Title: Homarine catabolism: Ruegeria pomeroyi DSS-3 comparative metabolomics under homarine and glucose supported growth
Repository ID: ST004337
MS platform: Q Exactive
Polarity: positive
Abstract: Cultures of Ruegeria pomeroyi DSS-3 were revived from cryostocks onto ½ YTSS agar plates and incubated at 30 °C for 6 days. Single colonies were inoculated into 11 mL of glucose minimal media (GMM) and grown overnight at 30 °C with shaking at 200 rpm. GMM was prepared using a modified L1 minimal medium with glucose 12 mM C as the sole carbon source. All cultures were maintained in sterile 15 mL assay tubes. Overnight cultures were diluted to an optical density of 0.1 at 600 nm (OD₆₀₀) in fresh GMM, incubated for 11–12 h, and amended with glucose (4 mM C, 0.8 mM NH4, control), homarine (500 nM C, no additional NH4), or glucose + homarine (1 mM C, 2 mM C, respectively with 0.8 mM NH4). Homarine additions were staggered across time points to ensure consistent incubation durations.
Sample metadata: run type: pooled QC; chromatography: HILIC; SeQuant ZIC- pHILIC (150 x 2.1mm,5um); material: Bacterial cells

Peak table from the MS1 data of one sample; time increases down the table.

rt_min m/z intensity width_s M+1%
10.28 278.211 1.4e4 13 -
10.30 164.029 4.8e4 14 -
10.30 105.068 1.6e4 23 -
10.30 209.043 1.4e4 29 -
10.33 159.157 1.8e4 40 -
10.33 111.040 1.5e4 4 -
10.35 474.894 3.7e4 89 -
10.37 810.132 1.8e4 13 -
10.37 262.124 1.5e4 49 -
10.38 382.877 1.9e4 76 -
10.40 205.068 2.8e4 15 -
10.40 300.885 2.7e4 63 -
10.40 197.128 1.5e4 53 -
10.40 162.112 1.5e4 24 -
10.41 240.918 1.7e4 37 -
10.43 261.121 1.0e5 88 -
10.43 316.188 8.3e4 83 24
10.43 138.091 7.0e4 7 -
10.43 60.067 3.6e4 43 -
10.43 140.037 3.5e4 50 -
10.43 416.847 3.4e4 53 -
10.43 244.191 2.6e4 7 -
10.43 139.050 2.6e4 25 -
10.43 300.977 2.5e4 41 -
10.43 157.170 2.4e4 69 -
10.43 174.076 2.4e4 17 -
10.43 322.910 2.4e4 54 -
10.43 124.041 2.3e4 22 -
10.43 338.870 2.2e4 21 -
10.43 378.862 2.1e4 33 -
10.43 173.092 2.0e4 13 -
10.43 275.175 2.0e4 42 -
10.43 245.078 2.0e4 44 -
10.43 275.104 1.9e4 12 -
10.43 226.753 1.7e4 37 -
10.43 172.153 1.6e4 43 -
10.43 275.928 1.5e4 16 -
10.43 314.146 1.4e4 16 -
10.45 278.903 9.8e4 82 -
10.45 213.085 4.3e4 12 -
10.45 360.323 1.8e4 77 -
10.45 212.033 1.6e4 26 -
10.46 233.063 3.3e4 17 -
10.48 192.106 2.4e4 14 -
10.49 254.088 2.1e4 12 -
10.49 399.891 1.8e4 86 -
10.51 252.046 1.6e4 81 -
10.51 333.086 1.4e4 12 -
10.54 276.070 4.4e4 13 -
10.54 189.087 1.7e4 12 -
10.54 105.068 1.6e4 17 -
10.54 291.068 1.4e4 33 -
10.57 396.916 4.9e4 78 26
10.57 218.936 4.6e4 84 -
10.57 146.081 1.9e4 63 -
10.57 111.039 1.6e4 29 -
10.57 76.040 1.4e4 85 -
10.59 62.982 8.7e4 77 -
10.59 400.887 8.5e4 93 -
10.59 556.842 1.5e4 51 -
10.59 245.150 1.4e4 18 -
10.59 452.881 1.4e4 41 -
10.61 356.880 6.1e4 78 24
10.61 156.138 1.7e4 30 -
10.61 261.058 1.6e4 19 -
10.62 130.086 4.8e4 21 -
10.62 60.067 1.7e4 4 -
10.64 242.223 3.8e4 49 -
10.67 352.909 2.7e4 43 -
10.70 122.007 1.5e4 46 -
10.72 278.995 2.3e4 43 -
10.72 294.972 2.0e4 65 -
10.72 105.068 1.5e4 22 -
10.73 144.927 4.7e4 75 -
10.73 263.074 2.8e4 21 -
10.73 277.097 2.1e4 14 -
10.73 134.081 2.0e4 19 -
10.73 108.058 1.4e4 29 -
10.75 112.062 3.3e4 18 -
10.77 63.064 3.1e4 84 -
10.77 469.938 2.0e4 88 -
10.77 279.903 2.0e4 45 -
10.77 84.912 2.0e4 75 -
10.77 226.053 1.5e4 84 -
10.78 139.050 1.8e4 5 -
10.78 216.095 1.4e4 41 -
10.83 139.050 1.9e4 5 -
10.83 120.056 1.4e4 19 -
10.86 137.984 3.0e4 66 -
10.88 312.117 7.2e4 12 -
10.88 232.019 6.1e4 11 -
10.88 124.041 2.2e4 9 -
10.88 181.012 1.4e4 9 -
10.90 210.037 2.3e4 11 -
10.90 334.099 1.4e4 10 -
10.91 188.055 2.1e4 11 -
10.91 254.001 1.6e4 15 -
10.93 244.079 4.5e4 24 -
10.94 114.055 1.8e4 40 -
10.94 157.029 1.6e4 82 -
10.94 174.087 1.5e4 23 -
10.96 552.871 2.0e4 46 -
10.96 210.998 1.5e4 11 -
10.98 139.050 2.1e4 7 -
10.99 478.865 4.0e4 91 -
10.99 352.259 2.3e4 15 -
11.01 141.066 1.6e4 16 -
11.01 103.956 1.4e4 63 -
11.02 243.207 2.6e4 10 -
11.02 128.071 2.4e4 13 -
11.02 138.969 2.3e4 15 -
11.02 122.027 2.0e4 33 -
11.02 119.084 1.9e4 10 -
11.02 134.019 1.7e4 9 -
11.02 123.888 1.7e4 6 -
11.02 180.121 1.6e4 22 -
11.04 131.082 3.0e4 23 -
11.04 215.088 2.0e4 14 -
11.04 245.095 1.9e4 35 -
11.04 149.060 1.8e4 9 -
11.04 89.108 1.6e4 17 -
11.05 134.100 7.1e4 11 -
11.05 137.038 6.1e4 10 -
11.05 179.162 2.5e4 8 -
11.05 201.196 1.8e4 32 -
11.07 355.074 5.8e4 23 -
11.07 213.022 4.4e4 16 -
11.08 164.101 4.3e4 14 -
11.08 267.076 2.9e4 15 -
11.08 78.956 2.8e4 92 -
11.08 96.081 2.6e4 11 -
11.08 65.027 2.0e4 10 -
11.10 171.051 3.5e4 13 -
11.10 170.055 3.1e4 16 -
11.10 92.071 2.8e4 74 -
11.10 199.181 2.0e4 16 -
11.12 133.061 5.3e4 19 -
11.12 367.094 4.0e4 29 -
11.12 226.754 3.7e4 14 -
11.12 210.072 3.5e4 15 -
11.12 226.049 3.1e4 11 -
11.12 147.541 3.0e4 11 -
11.12 138.969 2.6e4 18 -
11.12 329.280 2.5e4 48 -
11.12 146.614 2.3e4 15 -
11.13 315.127 1.1e5 7 -
11.13 337.109 8.9e4 9 -
11.13 207.014 8.9e4 13 -
11.13 359.091 7.9e4 10 -
11.13 205.130 5.5e4 12 -
11.13 331.092 4.7e4 8 -
11.13 141.047 3.8e4 16 -
11.13 247.036 3.4e4 11 -
11.13 402.128 3.0e4 13 -
11.13 226.159 2.9e4 24 -
11.13 142.123 2.6e4 15 -
11.13 173.129 2.5e4 20 -
11.13 210.059 2.3e4 20 -
11.13 164.136 2.1e4 18 -
11.13 360.150 2.1e4 25 -
11.13 315.300 2.0e4 29 -
11.13 164.107 1.6e4 9 -
11.13 143.154 1.6e4 20 -
11.13 128.107 1.5e4 18 -
11.15 397.019 5.5e4 20 -
11.15 218.936 5.3e4 13 -
11.15 166.065 5.0e4 56 -
11.15 543.089 3.3e4 6 -
11.15 474.997 3.3e4 21 -
11.15 162.009 3.2e4 26 -
11.15 82.066 2.9e4 9 -
11.15 147.110 2.8e4 10 -
11.15 432.034 2.6e4 12 -
11.15 315.116 2.5e4 10 -
11.15 133.064 2.1e4 12 -
11.15 119.072 1.9e4 22 -
11.16 84.064 1.3e5 78 -
11.16 453.015 9.5e4 21 23
11.16 131.047 8.9e4 13 -
11.16 98.072 7.0e4 25 -
11.16 112.040 4.2e4 11 -
11.16 234.185 4.2e4 7 -
11.16 193.058 3.0e4 12 -
11.16 127.062 2.9e4 15 -
11.16 211.169 2.6e4 28 -
11.16 286.249 2.2e4 39 -
11.16 123.932 1.7e4 17 -
11.18 105.043 6.5e4 44 -
11.18 140.037 3.7e4 29 -
11.18 144.928 3.6e4 11 -
11.18 391.011 2.7e4 9 -
11.19 252.144 5.4e4 25 -
11.19 352.058 3.9e4 14 -
11.19 492.324 3.6e4 16 -
11.19 509.010 2.7e4 9 -
11.19 352.259 2.3e4 9 -
11.19 151.131 2.1e4 10 -
11.19 166.046 2.1e4 9 -
11.19 426.048 1.9e4 7 -
11.19 80.948 1.9e4 12 -
